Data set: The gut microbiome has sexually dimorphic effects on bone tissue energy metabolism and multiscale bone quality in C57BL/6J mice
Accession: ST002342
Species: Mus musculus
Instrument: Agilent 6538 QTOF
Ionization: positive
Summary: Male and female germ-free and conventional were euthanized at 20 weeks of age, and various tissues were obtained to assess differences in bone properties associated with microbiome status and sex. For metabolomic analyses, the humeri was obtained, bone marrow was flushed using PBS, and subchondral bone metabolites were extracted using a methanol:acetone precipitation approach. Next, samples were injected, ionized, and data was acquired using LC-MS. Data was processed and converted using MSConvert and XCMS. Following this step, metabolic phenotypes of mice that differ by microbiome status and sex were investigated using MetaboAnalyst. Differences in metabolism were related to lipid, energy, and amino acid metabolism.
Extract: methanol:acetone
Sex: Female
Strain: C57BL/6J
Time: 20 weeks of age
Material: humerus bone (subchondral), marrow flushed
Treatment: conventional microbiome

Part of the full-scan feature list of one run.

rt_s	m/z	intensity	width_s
785	226.152	1.4e3	26
785	132.099	1.2e3	23
786	305.154	2.0e3	15
788	198.125	1.0e3	8
788	99.998	8.2e2	7
790	120.964	3.0e3	30
790	139.104	1.8e3	19
790	301.134	1.7e3	34
790	166.936	1.3e3	19
792	124.152	2.1e3	105
792	161.977	1.5e3	25
792	262.918	1.2e3	22
792	297.164	1.1e3	16
792	116.069	9.4e2	22
792	114.914	9.0e2	15
793	141.953	2.3e3	35
793	148.105	1.2e3	11
793	214.136	1.1e3	12
793	200.852	1.0e3	16
793	331.204	8.7e2	8
794	205.905	1.2e3	16
796	132.899	1.3e3	11
796	124.986	1.0e3	8
797	193.991	1.6e3	18
797	192.937	1.5e3	22
800	143.995	2.5e3	78
800	215.083	1.4e3	27
800	149.914	1.3e3	25
800	114.088	1.2e3	10
800	226.901	1.2e3	15
801	295.188	1.1e3	20
804	132.075	1.9e3	57
804	158.972	1.5e3	26
804	100.928	1.4e3	22
804	288.918	1.3e3	15
804	237.869	8.7e2	23
805	115.960	1.7e3	20
805	109.073	1.3e3	23
807	142.970	2.2e3	12
807	239.234	8.3e2	14
809	245.127	1.3e3	10
811	215.119	1.6e3	14
811	301.140	1.2e3	19
811	226.896	1.1e3	12
811	1521.952	1.0e3	40
812	193.972	1.8e3	15
812	193.904	1.7e3	11
813	305.154	1.6e3	11
813	162.916	1.1e3	14
816	177.955	2.0e3	18
816	220.927	1.1e3	23
818	141.957	2.3e3	22
818	139.104	2.1e3	46
818	158.959	1.4e3	48
820	111.940	2.1e3	29
820	231.905	1.5e3	41
820	278.869	6.9e2	16
822	102.088	1.1e3	14
822	134.940	1.0e3	18
823	105.940	1.6e3	10
823	109.073	1.4e3	15
824	138.097	9.6e3	35
824	143.991	2.2e3	18
824	148.093	1.2e3	11
826	142.974	2.8e3	54
826	220.875	1.8e3	8
826	102.940	1.6e3	20
826	106.047	1.2e3	16
827	1221.974	1.7e3	192
828	102.127	1.5e3	33
828	243.936	1.4e3	10
828	106.062	1.0e3	14
830	205.905	1.5e3	79
831	108.957	3.6e3	102
831	267.113	1.1e3	20
832	158.972	1.5e3	23
832	214.136	1.0e3	11
832	193.972	9.4e2	10
832	162.912	9.0e2	8
834	236.851	1.6e3	56
834	297.164	1.1e3	14
835	353.263	2.2e3	64
835	220.932	1.4e3	25
837	217.097	3.9e3	16
837	198.909	1.2e3	26
839	141.953	2.8e3	48
839	137.102	2.2e3	11
839	162.916	1.4e3	20
841	166.128	1.3e3	18
841	193.991	1.3e3	10
842	285.271	2.2e3	12
842	109.073	1.7e3	33
842	121.086	9.8e2	27
842	300.862	8.8e2	18
845	114.088	1.3e3	18
845	288.918	1.2e3	44
845	126.997	1.1e3	26
845	123.154	7.6e2	18
846	162.123	1.2e3	16
846	296.888	1.1e3	19
847	289.119	1.5e3	25
847	100.074	1.1e3	12
847	246.900	1.1e3	23
849	132.075	1.5e3	11
849	243.888	1.3e3	20
850	285.276	2.5e3	44
850	204.884	8.3e2	10
853	144.062	1.1e3	10
853	305.239	7.8e2	18
854	234.902	1.6e3	49
854	114.951	1.5e3	11
856	138.097	7.5e3	8
856	114.914	1.5e3	22
856	215.119	1.3e3	38
856	215.083	1.2e3	63
857	114.955	1.8e3	59
857	158.972	1.3e3	14
857	294.896	1.1e3	31
858	124.959	3.0e3	11
858	132.099	1.7e3	20
858	226.901	1.6e3	41
861	141.957	2.4e3	19
862	111.940	1.4e3	22
862	132.071	1.3e3	10
862	158.959	1.3e3	20
862	139.002	1.2e3	14
862	116.973	1.2e3	25
864	218.915	1.0e3	12
867	166.128	1.4e3	7
868	137.102	2.8e3	27
869	217.103	4.6e3	41
869	162.912	8.7e2	16
872	138.101	7.7e3	16
872	262.918	1.2e3	37
873	285.271	2.3e3	16
873	259.108	1.1e3	18
875	150.123	2.5e3	27
875	239.234	1.3e3	34
877	245.133	1.7e3	61
877	166.128	1.6e3	12
879	142.970	2.1e3	8
879	125.984	1.7e3	45
879	132.099	1.2e3	23
879	120.952	1.1e3	11
879	121.086	9.2e2	5
880	217.097	4.7e3	12
880	231.905	1.9e3	65
880	220.880	1.5e3	56
880	116.928	1.5e3	110
882	244.915	2.1e3	78
882	198.909	1.3e3	18
882	158.959	1.3e3	18
882	161.977	1.2e3	16
883	243.936	1.3e3	46
883	172.093	1.2e3	15
884	132.075	1.6e3	25
884	162.123	1.2e3	25
884	193.972	1.1e3	16
884	110.056	1.1e3	16
886	215.119	1.9e3	83
886	126.089	1.0e3	11
886	110.945	9.5e2	10
887	305.148	1.5e3	8
887	220.932	1.3e3	14
888	301.134	1.6e3	84
888	111.940	1.2e3	12
888	109.073	1.1e3	16
890	124.959	3.6e3	20
890	294.896	1.6e3	29
890	244.910	1.4e3	15
891	148.110	1.8e3	7
891	193.904	1.5e3	67
891	425.210	1.3e3	14
891	140.919	8.2e2	10
892	123.135	1.3e3	138
892	250.174	1.1e3	16
894	141.953	2.5e3	30
894	123.007	1.1e3	60
895	230.884	1.8e3	14
895	236.851	1.4e3	11
895	204.884	1.1e3	11
895	114.914	8.3e2	8
897	217.097	4.9e3	35
897	244.915	2.1e3	20
897	256.902	8.6e2	7
898	353.256	2.4e3	15
898	288.918	1.2e3	12
898	381.291	1.1e3	25
898	193.967	9.8e2	10
899	138.101	7.2e3	15
899	295.188	1.3e3	40
899	243.888	1.1e3	19
899	305.148	1.1e3	16
901	285.271	2.2e3	18
902	102.127	1.0e3	12
903	296.888	9.7e2	10
905	158.972	1.9e3	20
905	245.127	1.2e3	14
906	353.263	2.0e3	20
906	126.957	1.6e3	18
906	114.951	1.5e3	10
906	164.992	8.6e2	16
907	137.102	2.4e3	26
907	175.118	1.0e3	10
909	267.113	1.4e3	29
910	134.891	2.4e3	10
910	234.902	1.1e3	18
910	276.881	8.3e2	11
912	217.103	4.5e3	40
912	285.276	2.0e3	15
912	245.133	1.4e3	23
912	132.099	1.2e3	27
912	140.919	1.0e3	14
912	149.042	7.8e2	19
913	143.995	1.9e3	65
913	124.152	1.3e3	33
913	132.071	1.3e3	27
913	226.896	1.3e3	10
913	331.204	7.4e2	8
914	177.955	1.4e3	11
916	138.101	6.2e3	27
916	231.900	1.0e3	8
917	193.923	2.5e3	25
917	141.957	2.0e3	12
917	198.909	1.8e3	23
917	305.154	1.2e3	33
918	174.143	1.7e3	53
920	220.932	1.6e3	14
920	174.874	1.6e3	38
920	381.291	1.3e3	38
920	109.073	1.3e3	10
921	114.951	2.3e3	14
921	116.928	1.3e3	8
921	161.977	1.2e3	16
922	134.887	2.1e3	18
922	231.905	1.6e3	19
924	285.271	2.4e3	10
924	126.062	1.3e3	18
925	240.958	1.3e3	10
925	205.905	1.2e3	11
925	243.888	1.2e3	20
928	220.875	1.6e3	12
928	230.884	1.4e3	57
928	114.088	1.3e3	31
928	425.210	1.1e3	16
929	105.940	1.1e3	10
932	285.276	2.4e3	10
932	168.951	1.8e3	61
932	270.912	9.6e2	11
933	296.882	1.5e3	12
933	243.936	1.4e3	23
933	316.794	1.0e3	15
935	132.075	1.4e3	16
935	267.266	1.3e3	14
935	259.108	1.0e3	5
935	134.940	9.8e2	8
935	160.176	9.5e2	11
936	114.955	1.8e3	19
936	305.148	1.6e3	15
936	193.991	1.1e3	22
936	236.851	9.9e2	48
937	245.127	1.2e3	15
939	220.927	1.4e3	10
939	200.901	1.4e3	16
939	193.972	1.1e3	30
940	141.953	2.7e3	18
940	166.128	1.3e3	23
940	269.129	1.2e3	20
941	239.234	1.4e3	20
941	112.046	8.9e2	8
943	158.972	1.6e3	40
943	288.918	1.4e3	34
943	212.140	1.2e3	16
943	1521.952	1.1e3	139
943	250.174	1.1e3	14
944	217.097	4.2e3	11
946	245.133	1.6e3	14
947	132.063	1.8e3	44
947	143.991	1.7e3	18
947	231.905	1.1e3	12
948	243.888	1.3e3	37
950	132.099	1.5e3	22
951	142.974	2.7e3	82
951	115.975	1.8e3	49
951	296.888	1.3e3	27
951	105.068	1.1e3	10
952	105.940	1.7e3	16
952	248.893	1.3e3	14
952	297.164	1.2e3	48
952	124.152	1.2e3	23
954	217.103	3.9e3	18
954	141.957	2.1e3	16
954	125.984	1.7e3	91
956	114.955	1.4e3	25
958	120.968	2.7e3	10
958	285.271	2.5e3	26
958	109.073	1.1e3	19
958	193.904	1.1e3	15
961	267.113	9.4e2	26
962	123.966	2.4e3	12
962	174.874	2.1e3	31
962	245.133	1.8e3	34
962	134.093	1.2e3	26
963	245.127	1.2e3	25
963	269.135	1.1e3	10
965	205.905	1.2e3	27
965	130.982	1.2e3	18
966	285.276	2.6e3	15
966	220.932	1.6e3	19
966	158.959	1.4e3	25
966	134.940	1.3e3	12
967	305.239	9.9e2	38
967	144.062	9.1e2	12
969	100.928	2.3e3	49
969	114.088	1.5e3	18
969	248.893	1.3e3	46
969	120.949	1.2e3	19
969	123.007	1.0e3	26
970	217.097	3.9e3	23
970	193.928	1.9e3	25
970	114.951	1.9e3	10
970	328.860	8.9e2	12
971	138.097	6.1e3	10
971	108.077	1.9e3	37
971	297.164	1.2e3	7
973	137.102	2.5e3	18
974	193.904	1.0e3	7
976	270.912	1.1e3	22
977	158.972	2.2e3	20
977	239.234	1.4e3	11
977	220.927	1.1e3	7
977	177.955	1.1e3	19
978	108.961	2.2e3	11
978	126.961	1.5e3	15
978	305.154	1.1e3	8
978	240.958	9.3e2	20
980	215.124	1.7e3	22
980	105.940	1.2e3	7
980	184.883	1.2e3	29
981	138.101	5.3e3	41
981	296.882	1.1e3	12
984	305.148	1.6e3	19
984	152.115	1.4e3	54
984	134.940	1.0e3	7
985	143.995	1.9e3	15
985	220.932	1.8e3	8
985	161.977	1.5e3	57
985	218.915	1.1e3	7
985	124.152	9.3e2	14
986	114.951	1.3e3	5
986	319.219	9.3e2	11
986	425.210	8.7e2	10
988	164.992	1.5e3	16
988	111.940	1.5e3	30
988	134.093	1.5e3	19
989	168.951	1.6e3	35
991	138.097	4.6e3	12
991	126.062	9.5e2	14
992	353.263	2.2e3	105
992	132.071	1.5e3	38
993	174.143	1.5e3	60
993	245.127	1.5e3	16
993	297.164	1.2e3	18
993	178.024	1.2e3	10
995	114.955	2.5e3	20
995	193.972	1.2e3	26
996	142.945	3.3e3	113
996	134.940	1.5e3	7
997	109.987	9.5e2	18
1000	160.176	1.5e3	87
1000	288.918	1.1e3	8
1001	226.901	2.0e3	119
1001	139.002	1.3e3	11
1001	158.959	1.1e3	14
1003	141.957	3.3e3	7
1003	134.891	2.5e3	69
1003	215.124	1.3e3	7
1004	220.932	1.9e3	14
1005	217.097	3.9e3	18
1005	294.896	1.7e3	101
1008	120.968	3.3e3	11
1008	226.948	2.3e3	98
1010	120.949	1.3e3	29
1010	270.912	1.3e3	16
1010	220.927	1.2e3	7
1011	174.143	1.6e3	31
1011	297.164	1.5e3	40
1011	162.123	1.2e3	12
1011	220.880	1.2e3	15
1012	114.951	2.0e3	14
1012	161.977	1.4e3	11
1012	215.119	1.2e3	25
1014	126.997	1.3e3	10
1014	158.946	1.2e3	15
1014	250.174	1.2e3	23
1014	124.036	9.1e2	7
1014	125.960	9.0e2	8
1015	277.210	1.2e3	10
1016	120.964	3.5e3	8
1016	105.008	1.2e3	19
